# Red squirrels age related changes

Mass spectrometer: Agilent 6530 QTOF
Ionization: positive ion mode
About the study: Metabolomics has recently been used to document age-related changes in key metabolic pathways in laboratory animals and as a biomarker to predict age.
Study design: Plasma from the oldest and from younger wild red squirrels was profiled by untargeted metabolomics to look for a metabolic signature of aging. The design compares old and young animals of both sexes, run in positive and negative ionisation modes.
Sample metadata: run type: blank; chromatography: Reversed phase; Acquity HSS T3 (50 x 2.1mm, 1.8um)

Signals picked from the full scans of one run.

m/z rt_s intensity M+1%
404.556 643 4.3e3 75
583.294 643 3.3e3 32
467.254 643 6.7e3 55
675.335 647 3.7e3 19
564.360 648 1.3e4 30
547.332 648 1.1e4 27
296.153 648 1.1e4 27
506.756 648 8.9e3 39
506.506 648 8.7e3 74
675.005 648 3.7e3 103
233.079 648 8.6e3 14
285.160 648 3.4e3 23
776.833 649 8.4e3 80
179.105 649 5.9e3 13
285.095 650 6.0e3 19
171.149 650 4.3e3 -
126.979 651 4.7e3 -
181.085 651 3.3e3 -
247.095 653 5.2e3 -
312.217 656 1.2e4 21
453.707 657 9.5e3 53
189.113 657 3.5e3 15
171.102 657 1.7e4 11
185.117 657 4.8e3 13
357.127 661 1.0e4 -
184.993 661 3.2e3 -
554.262 664 5.5e3 33
310.202 665 1.3e4 19
201.112 668 8.1e3 12
325.172 669 9.2e3 24
218.139 669 3.8e3 -
264.680 669 7.3e3 32
569.803 670 1.7e4 62
601.267 671 6.6e3 42
637.312 672 1.9e4 51
849.078 672 3.1e3 106
637.063 672 1.4e4 114
740.539 672 5.5e3 73
860.848 672 4.7e3 53
860.681 672 3.8e3 124
861.177 672 3.6e3 -
888.647 672 3.5e3 -
635.176 672 3.3e3 -
634.889 673 5.2e3 -
740.373 673 5.0e3 105
635.033 673 4.7e3 -
634.748 673 4.3e3 -
637.444 673 3.3e3 -
319.129 674 3.6e3 -
237.111 675 3.2e3 -
227.126 677 9.4e3 12
155.107 677 4.3e3 15
195.099 677 6.8e3 -
580.299 677 3.7e3 -
580.501 677 3.5e3 -
725.124 678 3.7e3 57
346.123 678 6.4e3 24
217.048 679 2.2e4 10
163.040 679 8.8e3 15
591.360 679 5.2e3 29
307.175 679 4.5e3 33
613.341 679 1.2e4 35
318.166 679 9.3e3 28
608.386 679 6.0e3 32
310.202 680 1.3e4 24
432.203 682 3.7e3 -
300.217 684 6.1e3 22
149.003 688 3.3e3 -
416.318 688 4.2e3 27
522.517 689 5.7e3 -
522.017 689 1.9e4 5
521.767 689 1.6e4 68
695.353 689 8.2e3 107
229.142 690 7.4e3 18
486.140 690 8.9e3 26
310.202 692 7.6e3 21
547.529 694 5.8e3 -
728.702 694 4.5e3 113
547.028 694 1.8e4 -
546.778 694 1.3e4 95
555.904 694 5.8e3 -
741.366 695 4.7e3 -
740.702 695 1.7e4 46
635.030 695 1.5e4 -
635.174 695 1.4e4 -
740.536 695 1.4e4 116
634.889 695 1.2e4 -
741.037 695 1.1e4 -
888.642 695 1.1e4 14
888.844 695 9.8e3 -
555.897 695 6.8e3 -
555.778 695 6.6e3 -
740.371 695 5.5e3 -
634.746 695 4.8e3 -
889.241 695 4.6e3 -
888.250 695 3.6e3 -
888.445 696 7.9e3 -
889.042 696 6.5e3 -
888.242 696 4.1e3 -
635.600 696 3.8e3 -
